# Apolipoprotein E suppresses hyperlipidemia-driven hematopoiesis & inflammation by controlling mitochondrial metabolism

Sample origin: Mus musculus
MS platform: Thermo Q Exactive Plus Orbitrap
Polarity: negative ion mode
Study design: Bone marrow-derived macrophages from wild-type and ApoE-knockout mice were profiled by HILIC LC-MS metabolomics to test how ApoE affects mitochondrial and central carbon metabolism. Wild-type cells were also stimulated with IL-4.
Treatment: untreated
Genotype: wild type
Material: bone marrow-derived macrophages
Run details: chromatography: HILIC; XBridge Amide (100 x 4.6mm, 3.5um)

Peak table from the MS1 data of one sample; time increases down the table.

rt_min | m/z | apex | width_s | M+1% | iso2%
9.36 | 718.051 | 2.3e5 | 28 | - | -
9.39 | 140.996 | 1.1e6 | 13 | - | -
9.39 | 141.005 | 6.2e5 | 24 | - | -
9.39 | 253.031 | 3.9e5 | 21 | - | -
9.39 | 387.061 | 3.4e5 | 15 | - | -
9.39 | 305.169 | 3.3e5 | 16 | - | -
9.39 | 786.024 | 2.8e5 | 36 | - | -
9.39 | 692.003 | 2.0e5 | 29 | - | -
9.39 | 387.236 | 2.0e5 | 6 | - | -
9.41 | 140.990 | 3.1e5 | 117 | - | -
9.41 | 701.028 | 2.1e5 | 29 | - | -
9.41 | 140.892 | 2.0e5 | 18 | - | -
9.44 | 141.362 | 6.2e5 | 55 | - | -
9.44 | 537.017 | 4.4e5 | 50 | - | -
9.47 | 880.056 | 9.0e5 | 121 | - | -
9.47 | 387.047 | 7.6e5 | 24 | - | -
9.47 | 127.997 | 7.5e5 | 132 | - | -
9.47 | 82.003 | 5.9e5 | 23 | - | -
9.47 | 281.982 | 5.0e5 | 24 | - | -
9.47 | 799.053 | 4.9e5 | 44 | - | -
9.47 | 550.988 | 4.0e5 | 62 | - | -
9.47 | 222.929 | 3.7e5 | 18 | - | -
9.47 | 304.877 | 3.1e5 | 23 | - | -
9.47 | 387.113 | 1.8e5 | 15 | - | -
9.50 | 756.549 | 1.1e6 | 72 | 55 | -
9.50 | 305.000 | 5.3e5 | 37 | - | -
9.50 | 469.003 | 4.9e5 | 101 | - | -
9.50 | 76.258 | 4.8e5 | 127 | - | -
9.50 | 305.221 | 3.8e5 | 31 | - | -
9.50 | 222.677 | 3.4e5 | 23 | - | -
9.50 | 305.166 | 3.4e5 | 11 | - | -
9.50 | 79.451 | 3.3e5 | 73 | - | -
9.50 | 386.987 | 2.8e5 | 10 | - | -
9.50 | 387.231 | 2.5e5 | 24 | - | -
9.50 | 469.407 | 1.7e5 | 18 | - | -
9.52 | 826.024 | 5.9e5 | 47 | - | -
9.52 | 140.672 | 5.0e5 | 78 | - | -
9.52 | 140.670 | 4.6e5 | 49 | - | -
9.52 | 141.366 | 4.1e5 | 26 | - | -
9.52 | 223.109 | 3.8e5 | 29 | - | -
9.55 | 468.995 | 7.5e5 | 129 | - | -
9.55 | 674.544 | 5.4e5 | 20 | - | -
9.55 | 223.144 | 3.9e5 | 39 | - | -
9.55 | 304.995 | 2.4e5 | 15 | - | -
9.55 | 549.680 | 1.7e5 | 13 | - | -
9.58 | 879.555 | 7.6e5 | 52 | - | -
9.58 | 70.339 | 6.7e5 | 57 | - | -
9.58 | 79.452 | 5.8e5 | 59 | - | -
9.58 | 554.042 | 4.0e5 | 31 | - | -
9.58 | 222.932 | 3.9e5 | 36 | - | -
9.58 | 61.340 | 2.6e5 | 83 | - | -
9.60 | 141.007 | 9.7e5 | 55 | - | -
9.60 | 245.043 | 7.1e5 | 8 | - | -
9.60 | 773.004 | 4.6e5 | 36 | - | -
9.60 | 222.895 | 3.6e5 | 44 | - | -
9.60 | 785.525 | 3.0e5 | 62 | - | -
9.60 | 386.819 | 2.8e5 | 39 | - | -
9.60 | 142.197 | 2.3e5 | 41 | - | -
9.60 | 210.039 | 2.0e5 | 20 | - | -
9.60 | 467.969 | 2.0e5 | 26 | - | -
9.60 | 120.017 | 2.0e5 | 23 | - | -
9.60 | 88.563 | 1.9e5 | 37 | - | -
9.63 | 715.545 | 7.9e5 | 64 | - | -
9.63 | 222.672 | 6.3e5 | 16 | - | -
9.63 | 304.466 | 5.8e5 | 24 | - | -
9.63 | 386.231 | 3.9e5 | 18 | - | -
9.63 | 96.759 | 3.8e5 | 125 | - | -
9.63 | 304.822 | 3.2e5 | 34 | - | -
9.63 | 304.883 | 3.0e5 | 20 | - | -
9.63 | 211.083 | 2.7e5 | 13 | - | -
9.63 | 487.004 | 2.6e5 | 10 | - | -
9.63 | 223.058 | 2.5e5 | 34 | - | -
9.63 | 386.740 | 2.5e5 | 36 | - | -
9.63 | 881.058 | 2.4e5 | 31 | - | -
9.63 | 197.049 | 2.0e5 | 47 | - | -
9.63 | 867.529 | 1.9e5 | 20 | - | -
9.63 | 111.020 | 1.9e5 | 11 | - | -
9.63 | 222.980 | 1.8e5 | 31 | - | -
9.63 | 468.759 | 1.6e5 | 8 | - | -
9.63 | 468.650 | 1.6e5 | 15 | - | -
9.63 | 70.452 | 1.5e5 | 18 | - | -
9.66 | 141.366 | 3.5e5 | 18 | - | -
9.66 | 744.522 | 3.4e5 | 18 | 61 | -
9.66 | 140.993 | 3.3e5 | 16 | - | -
9.66 | 305.171 | 3.1e5 | 15 | - | -
9.66 | 305.085 | 2.4e5 | 8 | - | -
9.66 | 222.983 | 2.4e5 | 117 | - | -
9.66 | 387.315 | 2.2e5 | 8 | - | -
9.66 | 386.825 | 1.8e5 | 20 | - | -
9.68 | 173.082 | 6.0e5 | 8 | - | -
9.68 | 518.028 | 3.8e5 | 11 | - | -
9.68 | 662.017 | 3.5e5 | 31 | - | -
9.68 | 569.008 | 2.7e5 | 36 | - | -
9.71 | 387.820 | 5.3e5 | 31 | - | -
9.71 | 470.088 | 2.9e5 | 46 | - | -
9.71 | 600.032 | 2.7e5 | 8 | - | -
9.71 | 88.564 | 1.9e5 | 46 | - | -
9.71 | 221.031 | 1.7e5 | 18 | - | -
9.74 | 238.994 | 9.9e5 | 52 | - | -
9.74 | 108.013 | 7.6e5 | 15 | - | -
9.74 | 354.023 | 5.4e5 | 16 | - | -
9.74 | 436.026 | 4.5e5 | 13 | - | -
9.74 | 813.022 | 4.4e5 | 34 | - | -
9.74 | 272.019 | 4.4e5 | 11 | - | -
9.74 | 322.001 | 3.9e5 | 37 | - | -
9.74 | 887.040 | 2.5e5 | 8 | - | -
9.74 | 143.992 | 1.9e5 | 8 | - | -
9.74 | 468.657 | 1.5e5 | 26 | - | -
9.74 | 469.309 | 1.4e5 | 10 | - | -
9.77 | 89.044 | 1.8e5 | 10 | - | -
9.77 | 469.411 | 1.8e5 | 24 | - | -
9.79 | 387.001 | 1.0e6 | 112 | - | -
9.79 | 744.069 | 6.2e5 | 13 | - | -
9.79 | 141.032 | 4.7e5 | 37 | - | -
9.79 | 826.075 | 3.5e5 | 10 | - | -
9.79 | 308.042 | 3.1e5 | 8 | - | -
9.79 | 130.051 | 1.7e5 | 11 | - | -
9.82 | 662.065 | 1.1e6 | 13 | 18 | -
9.82 | 636.047 | 4.2e5 | 41 | - | -
9.82 | 469.058 | 3.3e5 | 21 | - | -
9.82 | 826.526 | 3.1e5 | 13 | - | -
9.82 | 368.064 | 2.6e5 | 16 | - | -
9.82 | 805.035 | 2.6e5 | 41 | - | -
9.82 | 136.991 | 2.5e5 | 16 | - | -
9.82 | 387.229 | 2.4e5 | 16 | - | -
9.82 | 622.085 | 2.3e5 | 11 | - | -
9.82 | 322.995 | 2.1e5 | 29 | - | -
9.82 | 212.091 | 2.0e5 | 34 | - | -
9.85 | 212.066 | 1.1e6 | 13 | - | -
9.85 | 141.029 | 8.1e5 | 23 | - | -
9.85 | 458.075 | 4.4e5 | 15 | - | -
9.85 | 226.028 | 2.0e5 | 44 | - | -
9.87 | 305.009 | 1.1e6 | 125 | - | -
9.87 | 141.004 | 6.6e5 | 37 | - | -
9.87 | 130.062 | 5.3e5 | 13 | - | -
9.87 | 294.069 | 5.2e5 | 11 | - | -
9.87 | 308.031 | 3.7e5 | 34 | - | -
9.87 | 376.072 | 3.6e5 | 13 | - | -
9.87 | 540.078 | 2.9e5 | 15 | - | -
9.87 | 404.999 | 2.6e5 | 28 | - | -
9.87 | 723.030 | 2.6e5 | 24 | - | -
9.87 | 158.910 | 2.4e5 | 20 | - | -
9.87 | 686.024 | 1.8e5 | 13 | - | -
9.90 | 568.012 | 4.1e5 | 39 | - | -
9.90 | 692.077 | 3.1e5 | 13 | - | -
9.90 | 61.339 | 1.8e5 | 59 | - | -
9.90 | 70.452 | 1.3e5 | 16 | - | -
9.90 | 62.187 | 1.1e5 | 21 | - | -
9.93 | 486.007 | 5.8e5 | 34 | - | -
9.93 | 867.026 | 4.6e5 | 16 | - | -
9.93 | 158.989 | 2.8e5 | 33 | - | -
9.93 | 651.014 | 2.7e5 | 26 | - | -
9.93 | 223.059 | 2.7e5 | 28 | - | -
9.93 | 774.082 | 2.6e5 | 11 | - | -
9.93 | 387.312 | 2.5e5 | 31 | - | -
9.96 | 610.073 | 5.8e5 | 11 | - | -
9.96 | 305.047 | 5.1e5 | 16 | - | -
9.96 | 387.061 | 4.0e5 | 11 | - | -
9.96 | 136.992 | 1.2e5 | 8 | - | -
9.98 | 223.011 | 1.0e6 | 129 | - | -
9.98 | 528.067 | 9.7e5 | 10 | - | -
9.98 | 222.932 | 3.7e5 | 8 | - | -
9.98 | 764.035 | 2.9e5 | 42 | - | -
9.98 | 881.058 | 2.6e5 | 29 | - | -
9.98 | 897.505 | 2.6e5 | 127 | - | -
9.98 | 386.825 | 2.3e5 | 8 | - | -
9.98 | 445.188 | 2.1e5 | 16 | - | -
9.98 | 97.027 | 2.0e5 | 57 | - | -
9.98 | 124.008 | 1.4e5 | 16 | - | -
10.01 | 222.894 | 3.5e5 | 55 | - | -
10.01 | 846.039 | 2.5e5 | 49 | - | -
10.04 | 159.067 | 7.1e5 | 7 | - | -
10.04 | 223.112 | 3.9e5 | 62 | - | -
10.04 | 305.169 | 3.4e5 | 8 | - | -
10.04 | 181.048 | 2.9e5 | 8 | - | -
10.04 | 386.987 | 2.7e5 | 13 | - | -
10.04 | 427.019 | 1.8e5 | 11 | - | -
10.04 | 266.079 | 1.8e5 | 24 | - | -
10.07 | 144.025 | 3.9e5 | 91 | - | -
10.07 | 197.049 | 2.8e5 | 11 | - | -
10.07 | 221.031 | 2.2e5 | 16 | - | -
10.09 | 131.035 | 7.8e5 | 8 | - | -
10.09 | 846.541 | 2.3e5 | 13 | - | -
10.09 | 210.039 | 1.4e5 | 11 | - | -
10.12 | 141.000 | 1.1e6 | 8 | - | -
10.12 | 305.084 | 2.6e5 | 18 | - | -
10.15 | 554.110 | 4.9e5 | 10 | - | -
10.15 | 129.020 | 2.9e5 | 7 | - | -
10.15 | 574.995 | 2.3e5 | 21 | - | -
10.15 | 657.000 | 2.0e5 | 23 | - | -
10.15 | 140.611 | 1.9e5 | 16 | - | -
10.17 | 390.103 | 9.5e5 | 11 | - | -
10.17 | 220.083 | 4.8e5 | 13 | - | -
10.17 | 140.994 | 3.6e5 | 38 | - | -
10.17 | 223.108 | 3.2e5 | 21 | - | -
10.17 | 636.115 | 2.7e5 | 8 | - | -
10.17 | 68.014 | 1.0e5 | 13 | - | -
10.20 | 472.106 | 5.1e5 | 13 | - | -
10.20 | 179.056 | 1.7e5 | 8 | - | -
10.20 | 745.021 | 1.6e5 | 11 | - | -
10.20 | 198.075 | 1.4e5 | 49 | - | -
10.23 | 718.052 | 2.3e5 | 15 | - | -
10.23 | 120.017 | 1.5e5 | 47 | - | -
10.23 | 75.009 | 1.4e5 | 10 | - | -
10.26 | 730.055 | 3.8e5 | 11 | - | -
10.26 | 156.001 | 1.9e5 | 23 | - | -
10.26 | 701.027 | 1.2e5 | 21 | - | -
10.28 | 74.025 | 9.5e5 | 15 | - | -
10.28 | 402.038 | 9.4e5 | 10 | - | -
10.28 | 484.041 | 6.2e5 | 11 | - | -
10.28 | 238.031 | 6.1e5 | 10 | - | -
10.28 | 223.006 | 5.2e5 | 52 | - | -
10.28 | 566.045 | 5.1e5 | 11 | - | -
10.28 | 785.023 | 4.6e5 | 16 | - | -
10.28 | 222.898 | 4.0e5 | 93 | - | -
10.28 | 304.828 | 3.9e5 | 101 | 81 | -
10.28 | 648.050 | 3.7e5 | 11 | - | -
10.28 | 416.053 | 2.6e5 | 15 | - | -
10.28 | 686.022 | 2.6e5 | 15 | - | -
10.28 | 386.747 | 2.5e5 | 101 | - | -
10.28 | 387.230 | 2.3e5 | 24 | - | -
10.28 | 164.039 | 2.2e5 | 10 | - | -
10.28 | 580.061 | 1.7e5 | 8 | - | -
10.28 | 88.564 | 1.7e5 | 10 | - | -
10.28 | 111.020 | 1.4e5 | 18 | - | -
10.31 | 320.035 | 7.9e5 | 11 | - | -
10.31 | 140.673 | 5.4e5 | 44 | - | -
10.31 | 744.019 | 4.8e5 | 26 | - | -
10.31 | 498.056 | 3.7e5 | 13 | - | -
10.34 | 645.019 | 2.4e5 | 15 | - | -
10.34 | 867.527 | 1.9e5 | 20 | - | -
10.34 | 266.079 | 1.8e5 | 36 | - | -
10.36 | 222.930 | 4.0e5 | 68 | - | -
10.36 | 401.131 | 2.2e5 | 10 | - | -
10.36 | 727.024 | 2.0e5 | 33 | - | -
10.36 | 511.018 | 1.7e5 | 13 | - | -
10.39 | 82.003 | 5.4e5 | 20 | - | -
10.39 | 167.033 | 3.9e5 | 7 | - | -
10.39 | 135.045 | 2.0e5 | 24 | - | -
10.39 | 197.049 | 1.8e5 | 23 | - | -
10.42 | 222.676 | 4.4e5 | 29 | - | -
10.42 | 304.474 | 4.0e5 | 20 | - | -
10.42 | 386.241 | 3.0e5 | 49 | - | -
10.42 | 609.997 | 1.9e5 | 24 | - | -
10.45 | 140.970 | 8.8e5 | 13 | - | -
10.45 | 883.097 | 3.4e5 | 11 | - | -
10.45 | 445.188 | 1.9e5 | 33 | - | -
10.47 | 801.093 | 9.8e5 | 11 | - | -
10.47 | 242.080 | 6.3e5 | 13 | - | -
10.47 | 726.137 | 5.5e5 | 11 | - | -
10.47 | 280.104 | 5.0e5 | 7 | - | -
10.47 | 203.021 | 2.9e5 | 10 | - | -
10.47 | 146.059 | 2.8e5 | 8 | - | -
10.50 | 644.132 | 9.3e5 | 11 | 23 | -
10.50 | 313.113 | 5.0e5 | 10 | - | -
10.50 | 808.140 | 3.4e5 | 10 | - | -
10.50 | 109.041 | 2.5e5 | 13 | - | -
10.50 | 161.046 | 2.4e5 | 49 | - | -
10.53 | 141.363 | 4.3e5 | 18 | - | -
10.53 | 413.054 | 2.5e5 | 8 | - | -
10.53 | 103.004 | 1.8e5 | 7 | - | -
10.55 | 141.055 | 2.6e5 | 21 | - | -
10.58 | 82.003 | 5.5e5 | 7 | - | -
10.61 | 549.017 | 8.5e5 | 8 | - | -
10.61 | 154.063 | 8.3e5 | 20 | - | -
10.61 | 631.023 | 7.4e5 | 8 | 32 | -
10.61 | 713.028 | 6.3e5 | 8 | 39 | -
10.61 | 387.006 | 6.2e5 | 10 | - | -
10.61 | 73.030 | 5.4e5 | 13 | - | -
10.61 | 236.065 | 3.8e5 | 23 | - | -
10.61 | 795.032 | 3.3e5 | 8 | - | -
10.61 | 317.024 | 3.1e5 | 8 | - | -
10.61 | 509.022 | 1.9e5 | 15 | - | -
10.61 | 662.015 | 1.9e5 | 13 | - | -
10.64 | 104.035 | 1.1e6 | 13 | - | -
10.64 | 131.035 | 7.8e5 | 8 | - | -
10.64 | 268.042 | 6.9e5 | 10 | - | -
10.64 | 223.367 | 6.8e5 | 26 | - | -
10.64 | 305.578 | 6.6e5 | 16 | - | -
10.64 | 350.045 | 6.0e5 | 13 | - | -
10.64 | 222.672 | 5.7e5 | 15 | - | -
10.64 | 304.466 | 5.5e5 | 7 | - | -
10.64 | 139.002 | 3.9e5 | 7 | - | -
10.64 | 141.367 | 3.5e5 | 20 | - | -
10.64 | 596.055 | 2.9e5 | 11 | - | -
10.64 | 235.020 | 2.8e5 | 8 | - | -
10.64 | 304.964 | 2.6e5 | 72 | - | -
10.64 | 153.017 | 2.3e5 | 8 | - | -
10.64 | 470.089 | 2.3e5 | 36 | - | -
10.64 | 610.993 | 2.3e5 | 36 | - | -
10.64 | 467.968 | 2.0e5 | 16 | - | -
10.64 | 131.091 | 1.9e5 | 28 | - | -
10.64 | 744.521 | 1.6e5 | 15 | - | -
10.64 | 213.050 | 1.5e5 | 10 | - | -
10.64 | 387.117 | 1.2e5 | 11 | - | -
10.64 | 88.564 | 9.9e4 | 11 | - | -
10.66 | 514.051 | 3.6e5 | 11 | - | -
10.66 | 131.046 | 2.3e5 | 11 | - | -
10.66 | 604.015 | 1.9e5 | 13 | - | -
10.66 | 61.988 | 1.1e5 | 11 | - | -
10.69 | 432.049 | 5.2e5 | 13 | - | -
10.69 | 223.108 | 3.8e5 | 31 | - | -
10.69 | 619.025 | 1.9e5 | 13 | - | -
10.72 | 691.192 | 1.9e5 | 111 | - | -
10.72 | 692.996 | 1.5e5 | 11 | - | -
10.74 | 140.239 | 5.6e5 | 11 | - | -
10.74 | 223.058 | 2.8e5 | 46 | - | -
10.77 | 122.023 | 1.3e5 | 10 | - | -
10.77 | 62.187 | 8.4e4 | 13 | - | -
10.80 | 706.073 | 3.0e5 | 13 | - | -
10.80 | 305.052 | 2.3e5 | 15 | - | -
10.83 | 624.067 | 5.3e5 | 13 | - | -
10.83 | 143.024 | 4.7e5 | 106 | - | -
10.83 | 305.000 | 4.6e5 | 36 | - | -
10.83 | 788.076 | 3.6e5 | 11 | - | -
10.83 | 221.031 | 2.3e5 | 39 | - | -
10.83 | 87.009 | 2.1e5 | 29 | - | -
10.83 | 768.529 | 1.8e5 | 21 | - | -
10.85 | 460.059 | 1.1e6 | 13 | - | -
10.85 | 378.056 | 1.1e6 | 13 | - | -
10.85 | 593.022 | 2.3e5 | 41 | - | -
10.85 | 386.740 | 2.1e5 | 16 | - | -
10.85 | 90.028 | 1.4e5 | 11 | - | -
10.88 | 542.061 | 7.5e5 | 11 | - | -
10.88 | 674.545 | 5.3e5 | 16 | - | -
10.88 | 550.988 | 5.0e5 | 54 | - | -
10.88 | 703.018 | 3.6e5 | 80 | - | -
10.88 | 141.045 | 2.8e5 | 16 | - | -
10.88 | 212.091 | 2.3e5 | 57 | - | -
10.88 | 867.527 | 2.0e5 | 16 | - | -
10.88 | 881.058 | 1.8e5 | 20 | - | -
10.88 | 468.756 | 1.8e5 | 24 | - | -
10.88 | 140.611 | 1.7e5 | 13 | - | -
10.88 | 621.014 | 1.7e5 | 21 | - | -
10.88 | 141.804 | 1.6e5 | 13 | - | -
10.88 | 70.452 | 1.4e5 | 16 | - | -
10.91 | 147.030 | 3.0e5 | 7 | - | -
10.93 | 99.006 | 3.4e5 | 23 | - | -
10.93 | 826.525 | 2.9e5 | 41 | - | -
10.93 | 410.988 | 2.1e5 | 21 | - | -
10.93 | 492.991 | 2.0e5 | 31 | - | -
10.93 | 61.340 | 1.9e5 | 38 | - | -
10.96 | 141.800 | 1.0e6 | 11 | - | -
10.96 | 140.241 | 1.0e6 | 13 | - | -
10.96 | 387.047 | 8.2e5 | 28 | - | -
10.96 | 305.047 | 5.7e5 | 67 | - | -
10.96 | 82.004 | 5.0e5 | 21 | - | -
10.96 | 387.061 | 4.3e5 | 18 | - | -
10.96 | 472.038 | 4.2e5 | 18 | - | -
10.96 | 768.028 | 3.3e5 | 41 | - | -
10.96 | 116.035 | 2.6e5 | 11 | - | -
10.96 | 304.961 | 2.5e5 | 11 | - | -
10.96 | 302.559 | 2.4e5 | 16 | - | -
10.96 | 284.268 | 1.1e5 | 11 | - | -
10.99 | 797.549 | 1.1e6 | 33 | - | -
10.99 | 305.038 | 9.5e5 | 127 | - | -
10.99 | 223.029 | 8.6e5 | 127 | - | -
10.99 | 757.049 | 5.3e5 | 10 | - | -
10.99 | 79.452 | 4.7e5 | 38 | - | -
10.99 | 686.023 | 4.2e5 | 44 | - | -
10.99 | 304.879 | 3.7e5 | 91 | - | -
10.99 | 574.996 | 3.4e5 | 31 | - | -
10.99 | 657.000 | 3.3e5 | 36 | - | -
10.99 | 739.004 | 3.0e5 | 41 | - | -
10.99 | 305.085 | 2.4e5 | 57 | - | -
10.99 | 181.010 | 2.2e5 | 42 | - | -
10.99 | 718.051 | 2.0e5 | 31 | - | -
11.02 | 140.969 | 6.1e5 | 13 | - | -
11.02 | 345.016 | 6.0e5 | 20 | - | -
11.02 | 140.991 | 3.4e5 | 54 | - | -
11.02 | 509.022 | 2.6e5 | 29 | - | -
11.02 | 117.260 | 2.6e5 | 122 | - | -
11.02 | 850.032 | 2.2e5 | 18 | - | -
11.02 | 568.012 | 1.7e5 | 10 | - | -
11.02 | 609.997 | 1.2e5 | 18 | - | -
11.04 | 387.053 | 9.4e5 | 127 | - | -
11.04 | 140.673 | 5.4e5 | 31 | - | -
11.04 | 469.058 | 4.5e5 | 55 | - | -
11.04 | 386.993 | 4.0e5 | 23 | - | -
11.04 | 156.001 | 2.1e5 | 26 | - | -
11.07 | 140.996 | 6.7e5 | 20 | - | -
11.07 | 769.552 | 5.3e5 | 11 | 54 | -
11.07 | 223.006 | 4.3e5 | 21 | - | -
11.07 | 305.165 | 3.9e5 | 39 | - | -
11.07 | 305.223 | 3.5e5 | 39 | - | -
11.07 | 821.008 | 2.3e5 | 41 | - | -
11.07 | 744.519 | 2.2e5 | 20 | - | -
11.10 | 141.363 | 5.9e5 | 20 | - | -
11.10 | 810.553 | 4.2e5 | 10 | - | -
11.10 | 141.040 | 4.1e5 | 34 | - | -
11.10 | 140.981 | 3.1e5 | 80 | - | -
11.10 | 222.933 | 3.1e5 | 16 | - | -
11.10 | 304.883 | 2.9e5 | 16 | - | -
11.10 | 645.019 | 2.9e5 | 42 | - | -
11.10 | 155.033 | 2.7e5 | 101 | - | -
11.10 | 305.082 | 1.7e5 | 21 | - | -
11.12 | 728.548 | 5.6e5 | 13 | - | -
11.12 | 223.144 | 4.1e5 | 95 | - | -
11.12 | 140.242 | 4.1e5 | 13 | - | -
11.12 | 427.020 | 3.9e5 | 44 | - | -
